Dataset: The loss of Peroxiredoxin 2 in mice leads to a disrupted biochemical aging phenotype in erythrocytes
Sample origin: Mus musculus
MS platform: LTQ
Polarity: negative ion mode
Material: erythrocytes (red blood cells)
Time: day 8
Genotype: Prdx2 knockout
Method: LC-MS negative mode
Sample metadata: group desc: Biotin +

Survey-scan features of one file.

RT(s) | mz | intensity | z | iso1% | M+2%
326 | 583.4 | 3.7e3 | - | - | -
326 | 672.4 | 3.6e3 | - | - | -
326 | 872.4 | 3.3e3 | - | - | -
326 | 622.5 | 9.4e3 | - | - | -
326 | 606.3 | 8.2e3 | - | - | -
326 | 432.2 | 6.9e3 | - | - | -
326 | 492.8 | 6.4e3 | - | - | -
326 | 636.1 | 5.7e3 | - | - | -
326 | 604.1 | 5.5e3 | - | - | -
326 | 452.5 | 4.9e3 | - | - | -
326 | 628.6 | 3.1e3 | - | - | -
326 | 763.6 | 1.0e4 | - | - | -
326 | 349.4 | 9.1e3 | - | - | -
326 | 354.3 | 7.9e3 | - | - | -
326 | 470.4 | 7.2e3 | - | - | -
326 | 549.5 | 6.2e3 | - | - | -
326 | 144.2 | 4.9e3 | - | - | -
326 | 681.9 | 4.2e3 | - | - | -
326 | 486.4 | 4.0e3 | - | - | -
326 | 677.3 | 3.4e3 | - | - | -
326 | 154.2 | 3.3e3 | - | - | -
326 | 238.2 | 2.8e3 | - | - | -
327 | 367.4 | 1.2e4 | - | - | -
327 | 441.4 | 1.1e4 | - | - | -
327 | 442.4 | 1.0e4 | - | - | -
327 | 809.1 | 9.5e3 | - | - | -
327 | 393.0 | 8.7e3 | - | - | -
327 | 451.5 | 8.4e3 | - | - | -
327 | 392.5 | 8.1e3 | - | - | -
327 | 178.5 | 7.4e3 | - | - | -
327 | 498.2 | 7.2e3 | - | - | -
327 | 670.5 | 5.1e3 | - | - | -
327 | 732.8 | 4.7e3 | - | - | -
327 | 413.7 | 1.1e4 | - | - | -
327 | 592.6 | 9.9e3 | - | - | -
327 | 207.1 | 7.7e3 | - | - | -
327 | 690.6 | 7.2e3 | - | - | -
327 | 555.5 | 7.0e3 | - | - | -
327 | 636.9 | 5.9e3 | - | - | -
327 | 390.5 | 5.7e3 | - | - | -
327 | 266.3 | 5.3e3 | - | - | -
327 | 194.2 | 5.1e3 | - | - | -
327 | 358.3 | 4.9e3 | - | - | -
327 | 751.6 | 3.9e3 | - | - | -
327 | 400.1 | 1.0e4 | - | - | -
327 | 386.8 | 7.6e3 | - | - | -
327 | 508.8 | 7.6e3 | - | - | -
327 | 666.9 | 6.9e3 | - | - | -
327 | 637.6 | 6.6e3 | - | - | -
327 | 274.4 | 4.7e3 | - | - | -
327 | 665.5 | 3.9e3 | - | - | -
327 | 580.4 | 3.5e3 | - | - | -
327 | 322.5 | 3.4e3 | - | - | -
327 | 655.4 | 3.2e3 | - | - | -
327 | 140.4 | 2.1e3 | - | - | -
328 | 414.2 | 1.1e4 | - | - | -
328 | 507.1 | 8.4e3 | - | - | -
328 | 736.5 | 6.6e3 | - | - | -
328 | 436.6 | 6.0e3 | - | - | -
328 | 273.4 | 5.9e3 | - | - | -
328 | 660.4 | 4.9e3 | - | - | -
328 | 639.1 | 4.6e3 | - | - | -
328 | 290.3 | 4.6e3 | - | - | -
328 | 208.2 | 4.4e3 | - | - | -
328 | 240.2 | 4.3e3 | - | - | -
328 | 586.9 | 2.8e3 | - | - | -
328 | 748.2 | 2.3e3 | - | - | -
328 | 652.5 | 7.8e3 | - | - | -
328 | 388.4 | 7.5e3 | - | - | -
328 | 443.4 | 6.7e3 | - | - | -
328 | 659.4 | 6.4e3 | - | - | -
328 | 538.7 | 5.4e3 | - | - | -
328 | 148.2 | 4.5e3 | - | - | -
328 | 308.4 | 3.8e3 | - | - | -
328 | 754.4 | 2.8e3 | - | - | -
328 | 577.5 | 2.8e3 | - | - | -
329 | 550.5 | 8.8e3 | 1 | 57 | -
329 | 427.4 | 8.3e3 | - | - | -
329 | 681.1 | 6.1e3 | - | - | -
329 | 558.5 | 5.8e3 | - | - | -
329 | 564.5 | 4.8e3 | - | - | -
329 | 579.5 | 4.5e3 | - | - | -
329 | 750.0 | 4.4e3 | - | - | -
329 | 882.5 | 4.2e3 | - | - | -
329 | 434.6 | 4.0e3 | - | - | -
329 | 605.0 | 3.6e3 | - | - | -
329 | 420.4 | 1.2e4 | 1 | 40 | -
329 | 483.6 | 6.6e3 | - | - | -
329 | 523.4 | 6.5e3 | - | - | -
329 | 529.3 | 6.1e3 | - | - | -
329 | 572.3 | 5.4e3 | - | - | -
329 | 693.7 | 5.0e3 | - | - | -
329 | 664.8 | 4.8e3 | - | - | -
329 | 624.8 | 4.5e3 | - | - | -
329 | 494.5 | 3.7e3 | - | - | -
329 | 584.1 | 1.2e4 | 1 | 36 | -
329 | 732.5 | 1.1e4 | - | - | -
329 | 382.2 | 1.0e4 | - | - | -
329 | 599.0 | 1.0e4 | - | - | -
329 | 180.1 | 8.8e3 | - | - | -
329 | 600.7 | 8.3e3 | - | - | -
329 | 556.7 | 8.1e3 | - | - | -
329 | 453.2 | 7.0e3 | - | - | -
329 | 374.4 | 7.0e3 | - | - | -
329 | 539.7 | 4.9e3 | - | - | -
329 | 391.0 | 4.3e3 | - | - | -
329 | 702.4 | 4.3e3 | - | - | -
329 | 687.1 | 2.6e3 | - | - | -
330 | 342.5 | 1.2e4 | - | - | -
330 | 150.2 | 1.2e4 | - | - | -
330 | 818.5 | 1.2e4 | - | - | -
330 | 326.5 | 1.0e4 | - | - | -
330 | 853.5 | 1.0e4 | - | - | -
330 | 819.5 | 1.0e4 | - | - | -
330 | 168.1 | 9.3e3 | - | - | -
330 | 169.2 | 7.6e3 | - | - | -
330 | 660.7 | 7.5e3 | - | - | -
330 | 412.3 | 6.8e3 | - | - | -
330 | 694.7 | 6.8e3 | - | - | -
330 | 268.1 | 5.8e3 | - | - | -
330 | 531.3 | 5.6e3 | - | - | -
330 | 176.2 | 5.3e3 | - | - | -
330 | 532.3 | 5.2e3 | - | - | -
330 | 683.2 | 5.1e3 | - | - | -
330 | 657.7 | 4.6e3 | - | - | -
330 | 623.6 | 4.5e3 | - | - | -
330 | 607.2 | 4.3e3 | - | - | -
330 | 224.3 | 4.1e3 | - | - | -
330 | 587.4 | 3.8e3 | - | - | -
330 | 220.2 | 3.4e3 | - | - | -
330 | 597.8 | 1.2e4 | - | - | -
330 | 410.5 | 7.6e3 | - | - | -
330 | 231.2 | 7.1e3 | - | - | -
330 | 521.3 | 6.4e3 | - | - | -
330 | 467.7 | 5.9e3 | - | - | -
330 | 872.3 | 5.5e3 | - | - | -
330 | 838.2 | 4.4e3 | - | - | -
330 | 537.4 | 4.1e3 | - | - | -
331 | 298.4 | 1.2e4 | - | - | -
331 | 422.6 | 1.2e4 | - | - | -
331 | 477.5 | 1.1e4 | - | - | -
331 | 413.1 | 8.4e3 | - | - | -
331 | 411.4 | 5.9e3 | - | - | -
331 | 144.1 | 5.8e3 | - | - | -
331 | 680.5 | 5.1e3 | - | - | -
331 | 128.2 | 4.7e3 | - | - | -
331 | 606.1 | 4.5e3 | - | - | -
331 | 484.6 | 4.4e3 | - | - | -
331 | 824.4 | 4.3e3 | - | - | -
331 | 894.6 | 3.9e3 | - | - | -
331 | 598.0 | 1.1e4 | - | - | -
331 | 852.5 | 9.7e3 | - | - | -
331 | 433.3 | 8.7e3 | - | - | -
331 | 722.6 | 8.5e3 | - | - | -
331 | 304.3 | 8.2e3 | - | - | -
331 | 261.2 | 8.0e3 | - | - | -
331 | 478.4 | 7.9e3 | - | - | -
331 | 689.9 | 7.3e3 | - | - | -
331 | 633.6 | 6.4e3 | - | - | -
331 | 709.6 | 5.2e3 | - | - | -
331 | 613.2 | 3.9e3 | - | - | -
331 | 734.7 | 3.8e3 | - | - | -
331 | 843.0 | 3.6e3 | - | - | -
331 | 202.2 | 2.6e3 | - | - | -
331 | 396.4 | 1.1e4 | - | - | -
331 | 638.6 | 7.6e3 | - | - | -
331 | 495.1 | 7.2e3 | - | - | -
331 | 289.2 | 6.9e3 | - | - | -
331 | 505.5 | 6.9e3 | - | - | -
331 | 245.2 | 6.8e3 | - | - | -
331 | 393.3 | 6.2e3 | - | - | -
331 | 369.3 | 6.2e3 | - | - | -
331 | 564.9 | 6.1e3 | - | - | -
331 | 883.5 | 6.0e3 | - | - | -
331 | 368.3 | 4.9e3 | - | - | -
331 | 462.3 | 4.7e3 | - | - | -
331 | 273.1 | 4.6e3 | - | - | -
331 | 667.4 | 4.3e3 | - | - | -
331 | 581.5 | 3.6e3 | - | - | -
332 | 518.5 | 1.2e4 | - | - | -
332 | 887.6 | 8.3e3 | - | - | -
332 | 750.5 | 8.1e3 | - | - | -
332 | 338.5 | 7.4e3 | - | - | -
332 | 621.6 | 7.3e3 | - | - | -
332 | 501.5 | 6.1e3 | - | - | -
332 | 823.5 | 6.0e3 | - | - | -
332 | 591.5 | 4.6e3 | - | - | -
332 | 154.1 | 3.5e3 | - | - | -
332 | 429.8 | 3.2e3 | - | - | -
332 | 377.3 | 6.5e3 | - | - | -
332 | 461.4 | 6.2e3 | - | - | -
332 | 695.6 | 5.7e3 | - | - | -
332 | 885.4 | 5.7e3 | - | - | -
332 | 689.3 | 4.5e3 | - | - | -
332 | 130.2 | 4.2e3 | - | - | -
332 | 589.7 | 4.2e3 | - | - | -
332 | 580.2 | 3.7e3 | - | - | -
332 | 662.6 | 1.1e4 | - | - | -
332 | 882.4 | 8.9e3 | - | - | -
332 | 859.0 | 7.2e3 | 1 | 81 | -
